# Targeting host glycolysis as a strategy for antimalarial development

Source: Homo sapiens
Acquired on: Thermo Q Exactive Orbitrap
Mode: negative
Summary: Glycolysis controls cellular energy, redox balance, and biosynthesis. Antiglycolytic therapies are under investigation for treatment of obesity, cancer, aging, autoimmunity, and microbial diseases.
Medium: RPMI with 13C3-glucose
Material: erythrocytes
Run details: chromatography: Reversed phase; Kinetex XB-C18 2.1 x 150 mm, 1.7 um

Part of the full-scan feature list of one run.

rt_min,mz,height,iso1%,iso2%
1.36,140.034,1.6e4,-,-
1.38,60.016,2.6e6,-,-
1.38,78.984,2.4e6,-,-
1.38,94.979,8.6e5,-,-
1.38,132.922,9.5e4,-,-
1.38,134.969,5.2e4,-,-
1.38,211.929,4.8e4,-,-
1.38,256.991,3.9e4,-,-
1.38,152.935,2.5e4,-,-
1.38,354.969,2.1e4,-,-
1.38,258.984,1.8e4,-,-
1.38,303.112,1.7e4,-,-
1.39,63.961,7.9e5,-,-
1.39,176.980,2.7e5,12,45
1.39,283.029,2.3e5,14,16
1.39,299.002,2.2e5,-,-
1.39,85.039,1.0e5,-,-
1.39,178.959,1.0e5,-,-
1.39,284.987,7.3e4,-,-
1.39,269.013,7.1e4,-,-
1.39,301.000,5.7e4,-,-
1.39,162.964,5.7e4,-,-
1.39,241.018,4.2e4,-,-
1.39,164.961,3.0e4,-,-
1.39,260.963,2.3e4,-,-
1.39,160.017,2.2e4,-,-
1.39,136.966,2.1e4,-,-
1.39,101.982,2.0e4,-,-
1.39,227.002,1.8e4,-,-
1.39,262.921,1.6e4,-,-
1.39,188.004,1.4e4,-,-
1.40,61.017,7.7e5,-,-
1.40,172.993,1.5e5,14,-
1.40,441.014,2.0e4,-,-
1.40,314.980,1.7e4,-,-
1.40,164.943,1.5e4,-,-
1.41,60.016,2.1e6,-,-
1.41,144.998,1.1e5,-,-
1.41,117.003,8.8e4,-,-
1.41,159.938,6.9e4,-,-
1.41,150.888,3.4e4,-,-
1.41,174.933,2.7e4,-,-
1.42,201.025,6.7e6,10,14
1.42,94.979,1.9e6,-,-
1.42,187.009,1.3e6,10,14
1.42,159.014,6.3e5,12,13
1.42,158.938,2.9e5,-,-
1.42,216.853,2.3e5,-,-
1.42,343.037,1.6e5,28,-
1.42,160.934,1.2e5,-,-
1.42,301.027,9.1e4,28,34
1.42,157.035,4.2e4,-,-
1.42,335.975,3.0e4,-,-
1.42,287.011,3.0e4,-,-
1.42,254.809,2.9e4,-,-
1.42,237.992,2.3e4,-,-
1.42,214.859,2.2e4,-,-
1.42,320.972,1.9e4,-,-
1.42,331.019,1.8e4,-,-
1.42,258.940,1.8e4,-,-
1.42,281.092,1.7e4,-,-
1.42,425.040,1.7e4,-,-
1.42,116.931,1.7e4,-,-
1.42,156.944,1.6e4,-,-
1.44,329.022,5.1e4,-,-
1.44,217.853,5.1e4,-,-
1.44,198.944,1.6e4,-,-
1.45,96.959,2.3e5,-,-
1.45,238.981,6.0e4,-,-
1.45,201.033,3.2e4,-,-
1.45,377.986,2.0e4,-,-
1.45,134.895,1.7e4,-,-
1.45,161.935,1.5e4,-,-
1.45,378.984,1.3e4,-,-
1.46,78.984,8.9e6,-,-
1.46,236.992,1.4e5,-,-
1.46,99.924,7.6e4,-,-
1.46,345.034,4.3e4,-,-
1.46,132.899,4.2e4,-,-
1.46,222.976,3.5e4,-,-
1.46,105.018,3.4e4,-,-
1.46,238.989,2.5e4,-,-
1.46,175.017,2.1e4,-,-
1.46,259.016,2.0e4,-,-
1.46,179.882,1.5e4,-,-
1.46,127.872,1.3e4,-,-
1.46,207.967,1.2e4,-,-
1.47,63.961,3.1e6,-,-
1.47,196.952,1.5e4,-,-
1.47,118.931,1.5e4,-,-
1.47,208.979,1.3e4,-,-
1.47,205.027,1.3e4,-,-
1.49,94.979,8.8e6,1,5
1.49,134.951,3.1e4,-,-
1.49,303.001,2.5e4,-,-
1.49,376.987,2.4e4,-,-
1.49,214.918,2.2e4,-,-
1.49,176.970,2.0e4,-,-
1.49,334.977,1.7e4,-,-
1.49,61.988,1.3e4,-,-
1.50,178.910,6.9e5,-,-
1.50,96.959,5.8e5,-,-
1.50,220.997,3.8e5,12,14
1.50,76.986,3.7e5,-,-
1.50,117.995,3.4e5,5,-
1.50,79.956,2.6e5,-,-
1.50,240.969,1.7e5,10,16
1.50,80.964,1.7e5,-,-
1.50,65.957,1.6e5,-,-
1.50,109.990,1.5e5,-,-
1.50,93.971,1.4e5,-,-
1.50,95.951,1.3e5,-,-
1.50,194.905,1.2e5,-,-
1.50,180.960,1.1e5,-,-
1.50,260.942,1.1e5,-,-
1.50,206.981,9.4e4,-,-
1.50,125.961,9.4e4,-,-
1.50,196.934,9.0e4,-,-
1.50,179.910,8.1e4,-,-
1.50,163.887,8.0e4,-,-
1.50,95.979,7.9e4,-,-
1.50,136.006,7.8e4,-,-
1.50,79.984,7.4e4,-,-
1.50,174.001,7.2e4,-,-
1.50,121.990,7.0e4,-,-
1.50,210.900,6.8e4,-,-
1.50,119.975,6.7e4,-,-
1.50,152.001,5.4e4,-,-
1.50,112.954,5.0e4,-,-
1.50,276.937,5.0e4,-,-
1.50,255.946,3.9e4,-,-
1.50,176.916,3.8e4,-,-
1.50,256.964,3.8e4,-,-
1.50,135.970,3.7e4,-,-
1.50,318.974,3.2e4,-,-
1.50,212.929,2.9e4,-,-
1.50,118.991,2.9e4,-,-
1.50,64.960,2.8e4,-,-
1.50,198.958,2.5e4,-,-
1.50,111.970,2.5e4,-,-
1.50,180.906,2.5e4,-,-
1.50,98.954,2.4e4,-,-
1.50,114.948,2.4e4,-,-
1.50,124.990,2.2e4,-,-
1.50,196.956,2.1e4,-,-
1.50,60.987,2.1e4,-,-
1.50,149.985,2.0e4,-,-
1.50,226.954,1.9e4,-,-
1.50,110.974,1.8e4,-,-
1.50,111.946,1.8e4,-,-
1.50,363.009,1.8e4,-,-
1.50,159.985,1.7e4,-,-
1.50,195.905,1.6e4,-,-
1.50,131.990,1.5e4,-,-
1.50,320.998,1.3e4,-,-
1.51,60.016,2.2e6,-,-
1.51,125.949,6.4e4,-,-
1.51,254.948,3.2e4,-,-
1.51,212.950,2.7e4,-,-
1.51,118.977,2.6e4,-,-
1.51,167.996,2.1e4,-,-
1.51,237.018,1.3e4,-,-
1.52,78.984,8.0e6,1,5
1.52,96.968,6.0e5,-,-
1.52,148.043,2.0e5,-,-
1.54,130.086,1.3e7,6,-
1.54,180.066,1.0e6,9,-
1.54,272.099,4.5e5,15,15
1.54,228.064,2.3e5,-,-
1.54,212.090,2.2e5,-,-
1.54,258.083,8.1e4,-,-
1.54,230.088,5.8e4,-,-
1.54,214.048,5.3e4,-,-
1.54,198.074,5.2e4,-,-
1.54,306.049,3.6e4,-,-
1.54,144.065,3.5e4,-,-
1.54,248.036,3.5e4,-,-
1.54,553.663,3.5e4,-,-
1.54,264.030,1.3e4,-,-
1.56,307.047,6.9e4,-,-
1.56,373.209,6.0e4,-,-
1.56,170.079,5.2e4,-,-
1.56,288.077,4.3e4,-,-
1.56,146.081,4.1e4,-,-
1.56,131.083,3.8e4,-,-
1.56,178.050,3.4e4,-,-
1.57,68.013,1.7e6,-,-
1.57,85.003,8.1e5,-,-
1.57,75.007,7.6e5,-,-
1.57,96.968,7.0e5,-,-
1.57,238.912,1.7e4,-,-
1.57,188.004,1.4e4,-,-
1.58,60.016,2.6e6,-,-
1.58,217.020,2.3e4,-,-
1.59,184.009,1.7e4,-,-
1.61,161.009,3.4e4,-,-
1.61,168.077,2.2e4,-,-
1.61,194.981,1.3e4,-,-
1.62,60.016,1.9e6,-,-
1.62,215.004,1.7e4,-,-
